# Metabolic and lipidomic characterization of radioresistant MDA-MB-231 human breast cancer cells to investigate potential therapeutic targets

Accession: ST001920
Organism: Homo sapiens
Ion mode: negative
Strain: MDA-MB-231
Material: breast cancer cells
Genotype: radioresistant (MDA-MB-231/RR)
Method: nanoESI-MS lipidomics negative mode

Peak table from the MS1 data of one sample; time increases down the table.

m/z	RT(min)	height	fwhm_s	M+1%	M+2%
644.1	0.77	3.4e3	6	59	-
693.5	0.77	3.2e3	21	-	-
1064.2	0.77	3.1e3	2	-	-
568.1	0.77	6.7e3	14	-	-
582.2	0.77	6.0e3	3	-	-
748.7	0.77	5.2e3	1	-	-
811.6	0.77	3.5e3	2	-	-
871.5	0.77	3.4e3	2	47	-
887.6	0.77	6.9e3	7	-	-
594.9	0.77	4.4e3	3	-	-
576.0	0.77	4.9e3	8	-	-
775.6	0.77	4.1e3	3	-	-
1039.5	0.77	3.3e3	13	-	-
835.9	0.77	3.1e3	3	-	-
561.4	0.77	6.6e3	6	-	-
615.3	0.77	5.3e3	4	-	-
718.3	0.77	4.8e3	2	-	-
774.5	0.77	3.7e3	7	-	-
613.2	0.78	4.2e3	1	-	-
581.0	0.78	4.1e3	10	-	-
1069.1	0.78	3.5e3	2	-	-
1039.5	0.78	3.3e3	6	-	-
759.9	0.78	6.7e3	1	-	-
614.0	0.78	5.5e3	12	-	-
1067.2	0.78	4.9e3	9	-	-
556.9	0.78	4.8e3	12	-	-
1062.4	0.78	3.5e3	10	-	-
1038.0	0.78	3.5e3	3	84	-
832.7	0.78	3.3e3	4	-	-
773.7	0.78	3.0e3	3	-	-
613.8	0.78	4.8e3	4	-	-
750.7	0.78	4.0e3	1	74	-
624.1	0.78	3.9e3	4	-	-
844.8	0.78	3.8e3	3	72	-
534.6	0.78	6.4e3	3	-	-
609.4	0.78	6.3e3	6	-	-
790.4	0.78	5.8e3	6	-	-
789.8	0.78	5.0e3	3	-	-
1088.4	0.78	3.6e3	2	93	-
1043.1	0.78	3.5e3	1	-	-
776.5	0.78	3.4e3	3	-	-
1044.7	0.78	3.1e3	2	-	-
510.7	0.78	3.1e3	4	-	-
835.5	0.79	5.2e3	8	-	-
539.5	0.79	4.7e3	1	-	-
834.2	0.79	4.6e3	9	-	-
719.7	0.79	4.5e3	1	-	-
540.0	0.79	3.6e3	12	-	-
582.3	0.79	6.9e3	9	-	-
784.8	0.79	5.0e3	4	-	-
722.5	0.79	3.9e3	4	72	-
883.7	0.79	3.7e3	1	69	-
1085.9	0.79	3.6e3	4	-	-
606.3	0.79	5.3e3	4	-	-
863.6	0.79	5.2e3	9	-	-
639.9	0.79	4.2e3	8	-	-
629.9	0.79	3.5e3	6	-	-
612.9	0.79	6.2e3	9	-	-
539.1	0.79	6.0e3	9	-	-
580.2	0.79	5.5e3	11	-	-
626.1	0.79	4.2e3	3	-	-
1067.8	0.79	4.2e3	7	-	-
887.3	0.79	3.9e3	1	-	-
1038.6	0.79	3.6e3	7	-	-
792.6	0.79	3.5e3	6	-	-
634.1	0.79	3.5e3	13	-	-
1063.8	0.79	3.4e3	4	-	-
648.2	0.79	3.2e3	6	-	-
789.3	0.80	6.9e3	8	-	-
834.2	0.80	4.7e3	5	-	-
805.6	0.80	4.5e3	12	-	-
861.6	0.80	4.3e3	10	-	-
784.7	0.80	4.1e3	4	-	-
776.5	0.80	3.7e3	7	-	-
748.6	0.80	7.1e3	7	-	-
818.4	0.80	6.7e3	15	-	-
718.7	0.80	6.1e3	2	-	-
560.1	0.80	4.6e3	8	-	-
589.8	0.80	4.1e3	2	-	-
1069.5	0.80	3.7e3	7	-	-
1028.8	0.80	3.1e3	3	72	-
761.4	0.80	6.8e3	6	-	-
886.8	0.80	5.5e3	1	-	-
784.0	0.80	5.2e3	15	-	-
1070.0	0.80	3.2e3	14	-	-
612.9	0.80	5.8e3	2	-	-
583.4	0.80	5.5e3	4	-	-
750.6	0.80	4.4e3	6	64	-
593.2	0.80	4.1e3	3	-	-
569.2	0.80	4.1e3	10	-	-
784.4	0.80	4.0e3	2	-	-
766.7	0.80	3.5e3	2	-	-
836.4	0.80	3.4e3	5	-	-
593.6	0.80	7.0e3	3	-	-
592.0	0.80	6.3e3	4	-	-
888.7	0.80	3.5e3	1	63	-
1040.9	0.80	3.3e3	4	104	-
886.6	0.81	7.1e3	7	-	-
616.4	0.81	5.7e3	1	-	-
539.4	0.81	4.1e3	2	-	-
1068.5	0.81	3.7e3	7	-	-
1042.4	0.81	3.2e3	11	75	-
1064.4	0.81	3.2e3	3	-	-
1054.2	0.81	3.2e3	1	-	-
561.3	0.81	6.5e3	2	-	-
606.7	0.81	5.9e3	5	-	-
611.5	0.81	5.6e3	3	-	-
617.0	0.81	5.4e3	9	-	-
1040.5	0.81	5.2e3	4	-	-
748.7	0.81	5.1e3	1	-	-
538.2	0.81	5.1e3	11	-	-
509.1	0.81	4.8e3	8	-	-
579.1	0.81	4.7e3	8	-	-
552.2	0.81	4.3e3	3	-	-
577.5	0.81	4.1e3	3	-	-
804.7	0.81	3.6e3	5	-	-
746.4	0.81	3.5e3	3	-	-
551.5	0.81	3.2e3	4	-	-
626.1	0.81	4.8e3	5	-	-
886.3	0.81	4.6e3	1	-	-
1066.3	0.81	4.5e3	5	98	-
810.4	0.81	4.0e3	10	77	-
1087.2	0.81	3.7e3	6	-	-
511.0	0.81	3.6e3	3	-	-
581.6	0.81	3.4e3	2	-	-
831.8	0.81	4.0e3	19	-	-
1012.5	0.81	4.0e3	9	-	-
721.6	0.81	3.7e3	4	-	-
1058.8	0.81	3.3e3	8	-	-
778.6	0.81	3.1e3	3	-	-
785.1	0.81	7.5e3	2	-	-
612.1	0.81	7.3e3	9	-	-
757.8	0.81	4.3e3	3	-	-
1065.8	0.81	3.8e3	6	-	-
721.6	0.81	3.7e3	4	-	-
590.2	0.82	6.2e3	11	-	-
580.3	0.82	6.0e3	12	-	-
632.1	0.82	5.6e3	4	-	-
614.4	0.82	4.3e3	1	-	-
630.9	0.82	4.1e3	10	-	-
617.1	0.82	4.1e3	1	-	-
605.3	0.82	3.4e3	2	-	-
596.2	0.82	7.5e3	7	-	-
592.3	0.82	5.9e3	6	-	-
805.5	0.82	3.9e3	5	-	-
641.2	0.82	3.7e3	10	-	-
1060.4	0.82	3.1e3	6	-	-
619.2	0.82	3.0e3	3	-	-
759.7	0.82	7.0e3	4	-	-
785.2	0.82	6.6e3	1	-	-
819.5	0.82	4.8e3	4	-	-
811.5	0.82	3.4e3	3	74	-
615.6	0.82	5.8e3	5	-	-
804.3	0.82	3.5e3	8	-	-
570.2	0.82	3.2e3	4	-	-
775.9	0.82	3.1e3	1	-	-
576.0	0.83	5.7e3	12	-	-
790.3	0.83	5.7e3	8	-	-
632.6	0.83	5.3e3	12	-	-
633.1	0.83	5.1e3	6	-	-
552.2	0.83	4.9e3	4	-	-
618.1	0.83	4.1e3	12	-	-
833.2	0.83	3.4e3	6	-	-
747.7	0.83	7.5e3	2	-	-
887.6	0.83	7.0e3	9	-	-
612.8	0.83	6.3e3	13	-	-
783.7	0.83	4.8e3	6	-	-
758.2	0.83	4.7e3	10	-	-
766.5	0.83	4.6e3	9	52	-
762.3	0.83	3.5e3	6	-	-
774.3	0.83	3.2e3	2	-	-
587.6	0.83	6.6e3	4	-	-
613.1	0.83	5.1e3	8	-	-
810.1	0.83	4.6e3	16	-	-
630.5	0.83	4.4e3	7	-	-
784.4	0.83	4.2e3	2	-	-
626.3	0.83	3.4e3	3	-	-
586.7	0.83	7.2e3	1	-	-
1064.7	0.83	4.6e3	11	-	-
1065.3	0.83	3.5e3	4	-	-
628.2	0.83	3.2e3	11	-	-
836.5	0.83	4.0e3	6	-	-
1014.6	0.83	3.9e3	4	-	-
742.6	0.83	3.4e3	1	53	-
601.8	0.83	3.1e3	1	-	-
790.6	0.84	6.0e3	1	-	-
594.8	0.84	5.4e3	3	-	-
757.7	0.84	4.4e3	3	-	-
759.1	0.84	3.9e3	2	-	-
569.4	0.84	3.7e3	2	-	-
599.3	0.84	3.5e3	9	-	-
1063.2	0.84	3.2e3	1	-	-
1059.6	0.84	3.1e3	13	-	-
582.0	0.84	5.4e3	4	-	-
644.2	0.84	4.3e3	4	-	-
775.4	0.84	4.0e3	7	-	-
722.6	0.84	3.6e3	5	-	-
582.9	0.84	6.9e3	3	-	-
719.6	0.84	5.7e3	8	41	-
557.9	0.84	4.1e3	3	-	-
583.9	0.84	7.4e3	4	-	-
568.2	0.84	6.8e3	4	-	-
590.1	0.84	6.3e3	5	-	-
534.5	0.84	5.9e3	2	-	-
719.6	0.84	5.0e3	6	46	-
1062.5	0.84	4.6e3	3	83	-
818.1	0.84	3.9e3	3	-	-
1041.7	0.84	3.5e3	7	-	-
844.4	0.84	3.4e3	11	-	-
611.3	0.84	6.9e3	4	-	-
642.1	0.84	4.2e3	12	-	-
865.6	0.84	3.3e3	3	-	-
862.7	0.84	3.2e3	5	-	-
806.0	0.85	3.9e3	5	-	-
785.0	0.85	5.2e3	2	-	-
640.0	0.85	4.6e3	6	-	-
776.6	0.85	4.4e3	7	-	-
1058.0	0.85	3.7e3	6	-	-
623.1	0.85	3.5e3	18	-	-
816.5	0.85	3.2e3	6	79	-
641.8	0.85	3.2e3	2	-	-
716.5	0.85	3.1e3	4	-	-
551.3	0.85	5.2e3	2	-	-
835.8	0.85	5.1e3	3	-	-
588.4	0.85	4.7e3	4	-	-
508.8	0.85	4.1e3	3	-	-
745.7	0.85	3.4e3	6	-	-
510.2	0.85	3.1e3	4	-	-
607.0	0.85	6.5e3	22	-	-
590.3	0.85	5.9e3	2	-	-
598.0	0.85	5.5e3	10	-	-
818.6	0.85	5.2e3	3	-	-
566.8	0.85	4.7e3	3	-	-
1031.3	0.85	3.7e3	4	-	-
639.7	0.85	3.5e3	6	-	-
789.7	0.85	6.2e3	1	-	-
550.3	0.85	5.4e3	10	-	-
597.2	0.85	5.3e3	12	-	-
592.3	0.85	5.0e3	3	-	-
557.1	0.85	4.4e3	3	-	-
832.2	0.85	3.9e3	11	-	-
601.1	0.85	3.7e3	10	-	-
581.6	0.85	3.5e3	2	-	-
604.7	0.85	3.3e3	14	-	-
632.4	0.86	5.3e3	8	-	-
1014.5	0.86	3.1e3	9	88	-
789.4	0.86	7.3e3	6	-	-
567.1	0.86	6.0e3	10	-	-
612.5	0.86	5.2e3	4	-	-
1066.7	0.86	4.7e3	12	-	-
568.7	0.86	4.1e3	1	-	-
617.8	0.86	3.6e3	4	-	-
631.4	0.86	3.2e3	3	-	-
576.2	0.86	5.3e3	6	-	-
631.7	0.86	4.5e3	5	-	-
783.3	0.86	3.5e3	9	-	-
863.6	0.87	5.3e3	6	57	-
538.6	0.87	5.1e3	12	-	-
1087.2	0.87	3.4e3	6	-	-
1038.8	0.87	3.2e3	4	-	-
773.9	0.87	3.1e3	1	-	-
820.5	0.87	3.1e3	4	83	-
561.0	0.87	7.3e3	3	-	-
631.7	0.87	3.9e3	4	-	-
634.3	0.87	3.8e3	21	-	-
1012.6	0.87	3.5e3	6	-	-
606.2	0.87	4.9e3	10	-	-
750.7	0.87	4.8e3	1	-	-
1057.5	0.87	3.1e3	6	-	-
834.3	0.87	4.3e3	15	-	-
589.6	0.87	4.2e3	1	-	-
1040.6	0.87	4.0e3	3	88	-
1044.0	0.87	3.4e3	14	-	-
807.1	0.87	5.8e3	1	-	-
537.8	0.87	5.5e3	6	-	-
749.6	0.87	4.5e3	4	-	-
511.0	0.87	3.9e3	9	-	-
539.6	0.87	3.7e3	2	-	-
593.4	0.87	3.6e3	1	-	-
534.6	0.88	5.5e3	2	-	-
863.6	0.88	4.7e3	4	69	-
540.2	0.88	4.6e3	12	-	-
1030.2	0.88	4.2e3	8	-	-
819.0	0.88	4.0e3	2	-	-
637.0	0.88	3.2e3	9	-	-
889.5	0.88	3.2e3	2	-	-
1026.5	0.88	3.1e3	1	-	-
538.2	0.88	5.7e3	12	-	-
625.1	0.88	3.1e3	7	-	-
561.6	0.88	7.2e3	10	-	-
559.2	0.88	5.9e3	3	-	-
616.9	0.88	5.0e3	4	-	-
560.0	0.88	4.8e3	9	-	-
809.8	0.88	4.5e3	4	-	-
832.2	0.88	3.7e3	7	-	-
567.6	0.88	3.4e3	2	-	-
634.0	0.88	3.3e3	4	-	-
595.4	0.88	5.8e3	2	-	-
784.0	0.88	5.1e3	14	-	-
615.3	0.88	4.6e3	6	-	-
819.3	0.88	4.5e3	7	-	-
577.2	0.88	3.7e3	1	-	-
1065.6	0.88	3.6e3	9	-	-
746.6	0.88	3.1e3	4	-	-
862.6	0.88	3.0e3	2	-	-
607.7	0.88	5.9e3	2	-	-
583.6	0.88	5.3e3	1	-	-
1062.5	0.88	4.3e3	4	88	-
744.6	0.88	4.2e3	12	-	-
818.1	0.88	4.0e3	3	-	-
778.5	0.88	3.2e3	11	-	-
1030.6	0.89	3.1e3	4	-	-
809.2	0.89	6.1e3	10	-	-
835.5	0.89	5.3e3	3	-	-
589.7	0.89	4.1e3	5	-	-
579.3	0.89	4.1e3	5	-	-
833.3	0.89	3.6e3	9	-	-
886.2	0.89	3.2e3	1	-	-
831.5	0.89	4.0e3	5	-	-
636.1	0.89	3.5e3	4	-	-
775.8	0.89	3.3e3	1	-	-
556.9	0.90	5.9e3	5	-	-
595.8	0.90	5.2e3	1	-	-
722.5	0.90	4.8e3	7	-	-
748.0	0.90	4.3e3	1	-	-
601.0	0.90	3.2e3	15	-	-
638.4	0.90	3.1e3	3	-	-
887.6	0.90	6.5e3	3	53	-
1040.6	0.90	4.2e3	8	-	-
836.5	0.90	3.8e3	6	-	-
642.2	0.90	3.7e3	8	67	-
1028.4	0.90	3.1e3	3	-	-
568.3	0.90	6.7e3	6	-	-
719.6	0.90	5.8e3	2	53	-
805.3	0.90	4.2e3	3	-	-
641.5	0.90	3.2e3	1	-	-
587.9	0.90	6.1e3	16	-	-
757.8	0.90	4.9e3	5	-	-
1067.8	0.90	4.4e3	14	-	-
632.8	0.90	4.1e3	1	-	-
618.2	0.90	4.0e3	3	-	-
622.0	0.90	3.2e3	10	-	-
657.9	0.90	3.1e3	3	-	-
805.5	0.90	5.0e3	9	-	-
538.1	0.90	4.7e3	9	-	-
587.7	0.90	4.7e3	1	-	-
810.6	0.90	4.5e3	1	65	-
1067.3	0.90	4.3e3	4	-	-
721.6	0.90	3.4e3	4	-	-
581.7	0.90	3.3e3	2	-	-
648.2	0.90	3.1e3	7	-	-
1058.3	0.90	3.1e3	3	-	-
761.3	0.91	6.1e3	11	-	-
766.5	0.91	5.1e3	4	-	-
597.3	0.91	4.9e3	18	-	-
598.0	0.91	4.7e3	8	-	-
774.5	0.91	4.5e3	8	-	-
775.6	0.91	3.8e3	3	-	-
833.5	0.91	3.5e3	7	-	-
510.1	0.91	3.3e3	5	-	-
509.4	0.91	3.1e3	1	-	-
582.6	0.91	7.1e3	10	-	-
578.6	0.91	4.6e3	2	-	-
552.1	0.91	4.6e3	5	54	-
639.9	0.91	3.9e3	10	-	-
625.8	0.91	3.8e3	12	-	-
549.2	0.91	3.5e3	6	-	-
548.9	0.91	3.3e3	13	-	-
611.9	0.91	6.6e3	7	-	-
590.2	0.91	6.3e3	6	61	-
576.2	0.91	5.6e3	7	-	-
568.5	0.91	4.6e3	1	-	-
577.4	0.91	4.3e3	2	-	-
1040.6	0.91	3.9e3	13	77	-
883.4	0.91	3.1e3	4	73	-
593.4	0.91	6.8e3	2	-	-
819.5	0.91	4.5e3	11	-	-
773.6	0.91	3.2e3	6	-	-
1063.9	0.91	3.2e3	5	-	-
534.7	0.91	6.1e3	2	-	-
598.2	0.91	4.8e3	5	-	-
580.9	0.91	4.3e3	12	-	-
762.4	0.91	3.9e3	11	-	-
511.0	0.91	3.8e3	12	-	-
559.9	0.91	3.8e3	2	-	-
576.5	0.91	3.5e3	2	-	-
1088.3	0.91	3.4e3	4	-	-
762.7	0.91	3.1e3	1	-	-
611.1	0.92	7.4e3	9	-	-
592.1	0.92	7.0e3	7	-	-
887.6	0.92	6.8e3	3	-	-
790.4	0.92	5.9e3	5	-	-
784.9	0.92	5.9e3	2	-	-
806.2	0.92	4.9e3	5	-	-
624.2	0.92	3.6e3	10	-	-
540.1	0.92	3.4e3	5	-	-
1060.4	0.92	3.3e3	7	-	-
745.5	0.92	3.2e3	2	-	-
1096.5	0.92	3.1e3	2	-	-
609.9	0.92	7.1e3	5	-	-
